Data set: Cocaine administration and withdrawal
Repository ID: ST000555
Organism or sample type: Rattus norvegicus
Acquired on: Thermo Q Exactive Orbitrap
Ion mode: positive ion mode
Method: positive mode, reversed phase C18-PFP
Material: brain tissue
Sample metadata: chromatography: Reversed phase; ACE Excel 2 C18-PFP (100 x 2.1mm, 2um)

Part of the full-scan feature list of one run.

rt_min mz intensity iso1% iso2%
0.52 249.9 3.9e4 - -
0.53 250.9 5.8e4 - -
0.53 177.0 4.7e4 - -
0.53 231.0 3.8e4 - -
0.53 252.6 3.0e4 - -
0.53 238.0 2.9e4 - -
0.53 262.0 2.8e4 - -
0.53 488.0 2.7e4 - -
0.54 400.3 1.1e5 - -
0.54 308.2 6.3e4 - -
0.54 262.8 5.8e4 - -
0.54 247.9 5.5e4 - -
0.54 403.5 4.1e4 - -
0.54 332.7 3.9e4 - -
0.54 254.1 3.8e4 - -
0.54 565.6 3.5e4 - -
0.54 190.2 3.5e4 - -
0.54 434.1 3.1e4 - -
0.54 206.1 2.9e4 - -
0.54 470.2 2.9e4 - -
0.54 574.1 2.8e4 - -
0.54 664.1 2.7e4 - -
0.54 303.1 2.7e4 - -
0.54 548.3 2.7e4 - -
0.54 551.9 2.6e4 - -
0.54 521.2 2.6e4 - -
0.54 304.6 1.1e5 - -
0.54 194.8 9.6e4 - -
0.54 135.1 9.5e4 - -
0.54 161.1 7.5e4 - -
0.54 184.2 6.7e4 - -
0.54 402.6 6.0e4 - -
0.54 254.7 5.5e4 - -
0.54 305.6 5.1e4 - -
0.54 479.7 4.3e4 51 -
0.54 235.9 4.2e4 - -
0.54 205.1 4.1e4 - -
0.54 425.6 3.6e4 44 -
0.54 473.2 2.8e4 - -
0.54 476.5 2.8e4 - -
0.54 556.9 2.7e4 - -
0.55 513.7 4.9e4 - -
0.55 431.0 3.4e4 - -
0.55 256.0 2.8e4 - -
0.55 433.1 2.7e4 - -
0.56 181.0 1.1e5 - -
0.56 304.1 9.0e4 - -
0.56 401.7 8.5e4 - -
0.56 134.1 7.3e4 - -
0.56 306.5 5.2e4 - -
0.56 514.9 4.8e4 - -
0.56 428.9 4.3e4 - -
0.56 286.7 4.0e4 - -
0.56 332.4 4.0e4 - -
0.56 380.8 3.9e4 - -
0.56 464.0 3.5e4 - -
0.56 529.5 3.4e4 - -
0.56 641.8 3.2e4 - -
0.56 688.5 3.1e4 - -
0.56 694.5 3.0e4 - -
0.56 444.9 3.0e4 - -
0.56 424.0 3.0e4 - -
0.56 257.0 2.8e4 - -
0.56 586.9 2.8e4 - -
0.56 601.7 2.7e4 - -
0.56 485.8 2.6e4 - -
0.56 248.9 7.9e4 - -
0.56 251.2 7.1e4 - -
0.56 415.1 6.2e4 - -
0.56 217.0 5.5e4 - -
0.56 424.4 4.9e4 - -
0.56 472.3 4.4e4 - -
0.56 478.2 4.3e4 - -
0.56 288.9 3.7e4 - -
0.56 524.6 3.5e4 - -
0.56 451.6 3.4e4 - -
0.56 422.0 3.3e4 - -
0.56 528.2 3.3e4 - -
0.56 458.6 3.2e4 - -
0.56 457.4 3.0e4 - -
0.56 318.7 3.0e4 - -
0.56 414.1 2.9e4 - -
0.56 409.0 2.6e4 - -
0.57 215.2 9.6e4 - -
0.57 300.9 6.5e4 - -
0.57 456.3 3.0e4 - -
0.57 525.7 2.8e4 - -
0.57 302.0 2.8e4 - -
0.57 529.9 2.7e4 - -
0.57 534.2 2.6e4 - -
0.57 643.8 2.6e4 - -
0.58 388.9 3.1e4 - -
0.58 320.9 3.0e4 - -
0.58 498.9 2.8e4 - -
0.59 237.0 4.8e4 - -
0.59 540.9 3.4e4 - -
0.59 489.0 3.1e4 - -
0.59 845.0 3.0e4 - -
0.59 692.8 2.9e4 - -
0.59 592.8 2.9e4 - -
0.59 504.9 2.8e4 - -
0.59 607.0 2.8e4 - -
0.59 760.5 2.7e4 - -
0.59 298.3 2.7e4 - -
0.59 926.4 2.6e4 - -
0.59 511.1 4.9e4 - -
0.59 662.2 4.0e4 - -
0.59 593.8 3.2e4 - -
0.59 778.5 3.0e4 - -
0.59 676.8 2.9e4 - -
0.59 727.0 2.7e4 - -
0.60 223.0 6.3e4 - -
0.60 746.6 5.3e4 - -
0.60 850.7 4.7e4 - -
0.60 97.2 4.0e4 - -
0.60 834.7 3.9e4 - -
0.60 698.3 3.9e4 - -
0.60 855.7 3.2e4 - -
0.60 661.1 3.2e4 - -
0.60 674.1 3.2e4 - -
0.60 640.9 2.8e4 - -
0.60 326.8 1.1e5 - -
0.60 426.8 1.1e5 - -
0.60 646.7 8.6e4 - -
0.60 714.6 8.3e4 - -
0.60 662.7 7.7e4 - -
0.60 159.1 6.9e4 - -
0.60 109.1 5.9e4 - -
0.60 526.8 5.9e4 - -
0.60 678.7 5.8e4 - -
0.60 682.5 5.5e4 - -
0.60 374.9 5.5e4 - -
0.60 671.8 5.4e4 52 -
0.60 587.7 5.3e4 - -
0.60 648.6 4.8e4 61 -
0.60 503.8 4.4e4 - -
0.60 571.9 4.1e4 - -
0.60 680.7 4.0e4 - -
0.60 565.0 3.9e4 - -
0.60 227.1 3.6e4 - -
0.60 81.2 3.6e4 - -
0.60 536.4 3.3e4 - -
0.60 260.8 3.3e4 - -
0.60 537.6 3.2e4 - -
0.60 998.0 3.0e4 - -
0.60 891.7 3.0e4 - -
0.60 548.8 3.0e4 - -
0.60 420.0 2.6e4 - -
0.61 594.7 1.2e5 - -
0.61 291.0 1.2e5 - -
0.61 578.7 1.2e5 28 30
0.61 410.7 1.2e5 - -
0.61 243.0 1.1e5 - -
0.61 562.7 1.1e5 22 -
0.61 478.7 1.1e5 25 -
0.61 171.0 1.0e5 - -
0.61 630.6 8.9e4 - -
0.61 442.8 8.7e4 - -
0.61 546.8 8.6e4 - -
0.61 394.8 7.7e4 - -
0.61 310.8 7.4e4 - -
0.61 698.6 6.9e4 50 -
0.61 798.6 6.3e4 39 -
0.61 782.6 6.2e4 - -
0.61 614.5 5.9e4 50 -
0.61 866.3 5.2e4 - -
0.61 664.7 5.2e4 - -
0.61 519.8 5.2e4 - -
0.61 496.6 4.9e4 - -
0.61 435.9 4.7e4 - -
0.61 480.8 4.6e4 - -
0.61 732.7 4.4e4 62 -
0.61 762.5 4.2e4 - -
0.61 950.2 4.2e4 - -
0.61 467.9 4.2e4 - -
0.61 292.9 4.1e4 - -
0.61 632.7 4.0e4 50 -
0.61 596.7 4.0e4 - -
0.61 639.0 4.0e4 - -
0.61 626.8 3.8e4 - -
0.61 645.8 3.8e4 - -
0.61 964.4 3.6e4 - -
0.61 911.7 3.5e4 - -
0.61 529.0 3.4e4 - -
0.61 566.1 3.3e4 - -
0.61 458.9 3.3e4 - -
0.61 556.8 3.3e4 - -
0.61 544.9 3.3e4 - -
0.61 748.8 3.2e4 - -
0.61 985.4 3.0e4 - -
0.61 716.6 3.0e4 - -
0.61 697.0 3.0e4 - -
0.61 412.8 2.9e4 - -
0.61 791.6 2.8e4 - -
0.62 85.1 1.0e5 - -
0.62 232.1 6.4e4 - -
0.62 535.7 6.3e4 - -
0.62 462.9 6.2e4 - -
0.62 526.4 6.0e4 - -
0.62 619.8 5.8e4 40 -
